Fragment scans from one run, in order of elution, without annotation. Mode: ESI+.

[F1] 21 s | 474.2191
m/z  Relative
86.0974  34
132.1018  100
133.0603  7
133.1049  10

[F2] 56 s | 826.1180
m/z  Relative
188.0706  21
203.0523  4
205.0970  14
622.0286  100
623.0308  16

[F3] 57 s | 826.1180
m/z  Relative
188.0718  23
205.0983  11
622.0299  100
623.0309  11
644.0084  4

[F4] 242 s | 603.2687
m/z  Relative
227.0594  7
245.0692  25
263.0806  58
264.0838  6
281.0912  5
415.1641  100
416.1676  20
433.1744  4

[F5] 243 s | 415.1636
m/z  Relative
171.0317  4
209.0483  7
227.0585  24
228.0632  5
245.0284  5
245.0695  89
246.0725  11
263.0801  100
264.0822  5
281.0883  7

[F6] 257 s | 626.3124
m/z  Relative
283.2053  4
541.0091  11
559.0205  4
622.0308  7
623.0330  100
624.0344  28

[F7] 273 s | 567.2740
m/z  Relative
122.0275  8
147.0794  6
188.0391  9
234.0445  7
251.0699  32
252.0734  7
281.1903  40
282.1955  7
299.2014  100
300.2039  28
317.2132  11
549.2636  30
550.2678  8
567.2764  23

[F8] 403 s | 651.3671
m/z  Relative
184.0745  6
335.2174  19
336.2219  5
337.1045  42
337.1786  100
337.2364  65
338.1036  8
338.1859  16
338.2387  18
339.1146  5
339.2522  54
355.2174  7
373.2238  14
374.2270  6

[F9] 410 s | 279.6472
m/z  Relative
104.1079  53
112.9915  36
124.9998  30
131.0024  35
133.0638  16
136.9291  15
139.0313  16
154.9412  32
172.9511  20
180.9551  16
184.0730  100
198.9673  27
210.9676  14
216.9783  45

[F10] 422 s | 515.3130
m/z  Relative
104.1071  58
146.9806  11
184.0724  7
240.0984  4
313.2740  18
459.2466  100
460.2519  13
478.3295  12
479.3366  6
485.7798  4
513.3533  7
515.3165  7

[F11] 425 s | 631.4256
m/z  Relative
317.1787  13
335.1898  100
336.1943  13
337.1045  5
353.2011  86
354.2033  17
355.2087  4

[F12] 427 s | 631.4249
m/z  Relative
317.1812  11
335.1898  100
336.1960  15
337.0999  8
337.1910  7
353.1984  82
354.2024  15
355.2208  8
629.3505  5

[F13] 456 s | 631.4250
m/z  Relative
231.0911  6
335.1897  16
336.1942  4
337.1053  20
353.2011  100
354.2025  18
371.2101  51
372.2137  11
631.4246  24

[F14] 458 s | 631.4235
m/z  Relative
291.2361  9
319.2323  6
335.1904  18
337.1042  49
338.1095  5
353.2016  91
354.2076  12
371.2110  100
372.2134  22
491.3788  19
631.4248  42

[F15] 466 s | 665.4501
m/z  Relative
184.0734  100
185.0782  8
622.0292  17
665.4529  12

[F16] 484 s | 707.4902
m/z  Relative
184.0743  3
707.4925  100

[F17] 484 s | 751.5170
m/z  Relative
750.5002  9
751.5194  100

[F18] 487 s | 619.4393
m/z  Relative
331.9542  9
351.9584  8
353.9547  5
393.9685  14
413.9777  14
415.9715  15
455.9867  18
457.9796  6
475.9917  22
477.9884  35
540.0065  98
541.0074  7
558.0148  35
619.4386  100

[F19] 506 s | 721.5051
m/z  Relative
551.5068  4
577.5261  11
721.5067  100

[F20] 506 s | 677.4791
m/z  Relative
184.0746  3
576.5035  2
577.5102  2
675.4031  2
677.4820  100

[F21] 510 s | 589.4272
m/z  Relative
411.3624  100
412.3669  23
589.4274  54

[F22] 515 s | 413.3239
m/z  Relative
337.2006  11
413.3231  100

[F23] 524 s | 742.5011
m/z  Relative
184.0732  100
185.0756  5
306.2802  27
308.2935  27
309.3011  5
328.1166  22
603.5395  10
742.5021  60

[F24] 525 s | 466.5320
m/z  Relative
146.0594  7
159.0914  22
188.0703  40
189.0725  5
466.5356  100

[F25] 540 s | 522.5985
m/z  Relative
184.0734  5
522.5961  100

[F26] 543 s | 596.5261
m/z  Relative
95.0852  15
109.0966  15
135.1170  15
261.2246  14
282.2796  57
300.2889  100
301.2917  19
313.2911  17
340.2807  51
343.2649  14
577.5400  31
578.5364  23

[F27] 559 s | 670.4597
m/z  Relative
263.2441  4
575.5012  14
576.5063  4
667.4079  15
668.4091  5
670.4537  100

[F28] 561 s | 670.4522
m/z  Relative
184.0735  6
575.5056  20
576.5136  8
667.3878  7
668.4029  5
670.4557  100

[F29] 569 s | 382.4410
m/z  Relative
145.1006  4
159.1104  2
382.4412  100

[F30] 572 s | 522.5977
m/z  Relative
381.3286  4
522.5967  100

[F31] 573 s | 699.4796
m/z  Relative
123.1157  6
147.1192  5
155.0099  16
173.0252  5
184.0729  17
263.2382  12
384.3170  5
599.5022  19
600.5076  7
601.4611  6
601.5206  41
602.5220  21
603.5266  8
699.4751  100

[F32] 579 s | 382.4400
m/z  Relative
178.9625  5
180.9656  5
382.4409  100

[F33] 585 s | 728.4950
m/z  Relative
184.0731  86
185.0744  4
337.1048  9
726.5060  7
728.4957  100

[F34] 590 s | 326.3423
m/z  Relative
74.0624  6
238.8795  4
261.8935  3
263.8933  3
284.2939  12
285.2993  3
324.3235  6
326.3405  100

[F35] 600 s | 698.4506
m/z  Relative
109.1007  6
184.0728  100
263.2365  8
337.2775  9
575.4988  6
597.4879  9
599.5020  42
600.5004  14
601.5182  37
602.5187  12
603.5348  6
675.4448  5
695.4656  5
698.4498  70

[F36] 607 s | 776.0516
m/z  Relative
117.0909  12
175.1334  8
184.0733  100
185.0763  7
233.1737  4
331.2093  5
389.2485  12
447.2925  9
505.3340  11
563.3685  7
621.4169  8
679.4504  8

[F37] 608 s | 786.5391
m/z  Relative
184.0733  100
784.5873  10
786.5383  69

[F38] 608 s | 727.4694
m/z  Relative
184.0733  27
475.2968  2
627.4592  3
665.4132  2
704.4685  4
704.9695  5
727.4732  100

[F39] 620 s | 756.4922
m/z  Relative
184.0730  65
185.0773  5
598.5006  5
733.4874  5
756.4903  100

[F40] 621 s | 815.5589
m/z  Relative
175.1341  1
184.0749  7
233.1770  1
337.1007  1
389.2537  2
447.2948  2
505.3407  3
533.2571  1
563.3768  2
634.5749  2
653.5856  1
813.5156  6
815.5588  100

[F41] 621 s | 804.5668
m/z  Relative
115.0721  14
117.0928  33
184.0724  92
233.1757  20
389.2513  27
447.2917  32
505.3357  31
563.3755  26
621.4224  18
661.6124  100
662.6177  53
663.6232  14
679.4617  14
795.5416  15

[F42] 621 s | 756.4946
m/z  Relative
184.0732  100
599.5012  7
756.4902  65

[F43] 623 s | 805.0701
m/z  Relative
117.0913  8
175.1330  10
184.0737  66
185.0755  8
331.2081  8
389.2494  22
447.2918  21
505.3420  11
621.4212  18
661.6107  100
662.6168  49
663.6210  9
737.4966  8
802.5941  9

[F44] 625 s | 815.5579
m/z  Relative
184.0742  25
634.5793  12
635.5738  5
652.5935  7
815.5543  100

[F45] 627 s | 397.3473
m/z  Relative
107.0860  5
134.0971  18
135.1214  4
159.1163  6
379.3196  9
394.3444  80
395.3501  100
397.3471  66

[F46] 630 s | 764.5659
m/z  Relative
137.1050  1
184.0729  1
482.3081  1
764.5657  100

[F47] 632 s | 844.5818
m/z  Relative
117.0937  1
157.1032  1
175.1264  1
184.0728  1
331.2120  2
389.2517  1
447.2946  3
505.3363  3
563.3737  2
659.5872  1
679.4471  1
737.4991  2
844.5794  100

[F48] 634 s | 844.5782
m/z  Relative
117.0899  2
331.2101  2
389.2532  2
563.3812  3
621.4042  2
701.6391  2
737.5093  3
844.5798  100

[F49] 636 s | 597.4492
m/z  Relative
145.0274  15
161.1319  14
175.1501  12
177.0539  100
178.0570  16
195.0630  41
313.2735  12
314.2774  31
317.2074  28
319.2227  25
338.2784  17
383.3662  47
595.3826  13
597.4484  59

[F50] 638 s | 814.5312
m/z  Relative
99.0819  1
184.0743  3
341.1859  2
417.2462  2
475.2864  3
533.3254  2
535.2904  4
591.3659  2
649.4125  2
707.4542  2
791.5363  2
792.0312  2
811.4985  2
814.5334  100

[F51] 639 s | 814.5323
m/z  Relative
184.0747  3
337.2716  3
475.2833  3
533.3253  3
535.2874  6
536.2892  2
591.3766  2
639.4968  2
708.4755  2
765.4992  2
792.5308  2
811.4963  5
812.4891  3
814.5347  100

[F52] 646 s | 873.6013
m/z  Relative
117.0907  2
157.1049  1
175.1352  2
184.0739  6
447.2963  2
505.3558  1
563.3661  2
575.5020  3
597.4871  2
599.5070  2
621.4172  3
679.4528  2
737.5135  2
873.6000  100

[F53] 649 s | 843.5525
m/z  Relative
184.0748  2
200.1208  2
337.2743  6
338.2778  3
417.2396  2
475.2909  2
533.3342  3
591.3788  3
599.5074  10
600.5086  6
707.4634  2
821.0573  3
841.5745  3
843.5550  100

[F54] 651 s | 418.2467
m/z  Relative
150.0686  26
151.0760  100
152.0811  14
177.0906  4
191.1078  20
416.3638  38

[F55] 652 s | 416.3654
m/z  Relative
122.0734  5
123.0794  5
150.0669  28
151.0751  100
152.0796  17
164.0834  5
177.0913  9
191.1072  22
414.3726  4
416.3658  33

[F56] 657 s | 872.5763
m/z  Relative
87.0436  2
99.0808  2
157.1206  2
184.0723  2
417.2419  3
475.2870  2
533.3271  3
591.3729  2
649.4178  2
707.4606  2
765.4974  2
823.5308  2
849.5864  2
872.5744  100

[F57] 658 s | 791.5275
m/z  Relative
483.2991  1
507.2956  1
511.2900  5
512.2889  2
513.2922  1
535.2175  1
535.2886  10
536.2939  3
537.2925  1
615.4929  3
616.4998  1
657.4935  1
789.6044  1
791.5287  100

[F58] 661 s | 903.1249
m/z  Relative
117.0905  5
186.1233  3
447.2932  2
505.3346  2
679.4847  3
901.6051  12
903.1219  100

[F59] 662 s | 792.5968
m/z  Relative
791.5294  2
792.4475  1
792.5961  100

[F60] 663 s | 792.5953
m/z  Relative
482.3106  1
792.5964  100

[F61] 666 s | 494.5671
m/z  Relative
336.8029  4
492.3152  3
494.5672  100

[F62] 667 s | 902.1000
m/z  Relative
87.0452  2
417.2465  3
475.2938  2
533.3242  2
591.3675  3
592.3698  2
649.4141  2
707.4473  2
765.4954  3
823.5421  3
879.0867  1
899.1273  1
899.6154  3
902.0997  100

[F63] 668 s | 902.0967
m/z  Relative
87.0452  1
200.1250  2
258.1605  1
417.2428  2
533.3327  2
591.3662  2
649.4113  2
707.4508  3
766.5031  2
879.1004  2
881.5768  2
899.1252  2
899.6099  2
902.0957  100

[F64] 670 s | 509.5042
m/z  Relative
226.2153  7
253.2647  13
254.2482  91
255.2516  24
271.2735  22
281.2931  14
282.2784  100
283.2823  15
299.3042  15
300.3143  5
310.3112  9
507.3290  6
509.5036  6

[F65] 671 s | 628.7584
m/z  Relative
121.0643  15
138.0918  10
313.2781  3
319.2207  4
438.2893  4
447.2905  3
625.3066  6
625.3846  5
628.7576  100

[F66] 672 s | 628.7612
m/z  Relative
121.0651  9
138.0920  6
319.2284  6
438.7946  3
447.2947  3
505.3271  4
625.3044  5
625.3940  4
628.7593  100

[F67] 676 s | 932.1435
m/z  Relative
930.6163  100
932.1375  79

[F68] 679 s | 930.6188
m/z  Relative
157.1231  2
200.1217  3
417.2424  3
475.2929  6
533.3328  3
591.3712  2
649.4019  2
707.4556  4
765.4871  3
823.5349  2
881.5730  2
928.1352  2
928.6364  3
930.6159  100

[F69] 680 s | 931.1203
m/z  Relative
233.1809  2
417.2466  2
475.2898  3
476.2945  2
533.3261  3
591.3699  2
592.3633  2
649.4168  2
707.4573  2
708.4498  2
928.1393  2
931.1177  100

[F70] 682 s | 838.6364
m/z  Relative
838.6398  100

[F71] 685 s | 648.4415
m/z  Relative
647.4230  20
647.7594  19
648.1058  88
648.3698  4
648.4401  100
648.6965  3
648.7739  52

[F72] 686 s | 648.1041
m/z  Relative
282.3171  2
351.2273  2
389.2504  4
447.2936  2
645.5143  2
648.1040  100

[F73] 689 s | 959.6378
m/z  Relative
175.1345  2
229.1465  2
475.2896  2
533.3286  3
563.3797  2
679.4660  3
707.4553  4
765.4948  3
794.6140  3
823.5292  2
937.6279  2
957.1646  3
957.6639  4
959.6403  100

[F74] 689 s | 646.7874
m/z  Relative
409.2661  84
438.2861  100
467.3148  95
496.8372  79

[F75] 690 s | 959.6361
m/z  Relative
87.0443  2
157.1216  2
417.2375  3
533.3317  2
649.4087  2
707.4545  3
823.5314  2
957.1542  2
957.6608  3
959.6369  100

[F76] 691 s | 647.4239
m/z  Relative
647.4215  100
647.5389  5
647.7568  74

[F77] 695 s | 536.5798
m/z  Relative
280.2680  8
282.2787  11
284.2954  6
363.1732  3
381.8023  5
536.5764  100

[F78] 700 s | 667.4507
m/z  Relative
651.4315  5
667.4463  100

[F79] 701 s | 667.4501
m/z  Relative
87.0447  2
389.2494  2
409.2612  2
438.2882  3
447.2924  2
467.3080  2
467.8120  2
496.3313  2
505.3367  2
651.7734  2
652.1059  2
665.5276  2
667.4485  100

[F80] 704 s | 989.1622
m/z  Relative
823.5372  4
989.1589  100

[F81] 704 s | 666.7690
m/z  Relative
117.0907  4
380.2428  5
429.2741  3
438.2885  5
467.3247  5
467.8108  4
505.3408  4
649.4253  3
651.4325  4
651.7721  5
666.7689  100

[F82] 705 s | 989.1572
m/z  Relative
649.4105  4
765.4935  4
989.1609  100

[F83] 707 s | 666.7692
m/z  Relative
389.2532  10
439.2056  13
440.2085  9
447.2916  10
495.2634  65
496.2669  17
505.3320  10
551.3324  37
552.3258  20
607.3884  24
608.4000  20
651.7598  8
664.4502  13
666.7725  100

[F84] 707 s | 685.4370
m/z  Relative
685.2727  1
685.4359  100

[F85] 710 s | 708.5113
m/z  Relative
439.2033  13
495.2652  62
496.2695  18
551.3279  93
552.3323  30
553.3325  7
607.3916  100
608.3937  40
609.3931  9
663.4534  88
664.4559  38
665.4629  8

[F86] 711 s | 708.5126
m/z  Relative
439.2047  8
495.2678  66
496.2707  19
551.3293  87
552.3313  36
553.3345  8
607.3920  100
608.3942  38
609.3956  7
663.4542  77
664.4579  39
665.4580  13

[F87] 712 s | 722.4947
m/z  Relative
495.2661  9
551.3302  14
552.3358  5
607.3946  11
608.3936  6
663.4518  9
664.4590  5
685.4369  100
686.4420  21

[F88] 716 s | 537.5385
m/z  Relative
281.2946  17
282.2794  100
283.2826  20
299.3049  28
300.3097  6
535.3256  10
537.5383  6

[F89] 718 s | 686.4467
m/z  Relative
438.2825  4
447.2875  3
467.3064  3
615.4968  8
616.5023  6
670.7869  6
671.4460  3
683.4214  3
686.4484  100

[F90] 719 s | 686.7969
m/z  Relative
505.3288  2
615.4929  22
616.5025  15
617.5021  3
621.4175  2
670.7841  5
671.1172  2
683.4307  3
686.7963  100

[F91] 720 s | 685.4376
m/z  Relative
615.4953  100
616.5001  39
617.4993  12
671.4639  5
683.4341  6
685.4376  38

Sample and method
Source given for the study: food metagenome
Mass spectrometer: maXis
Extract: ethanol-water (19:1)
Food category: food_source_plant
Setting: solid material, frozen
Method: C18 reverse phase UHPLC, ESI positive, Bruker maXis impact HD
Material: Rice_raw_brown
Project: GFOP - Food - Beverage - Data set 1
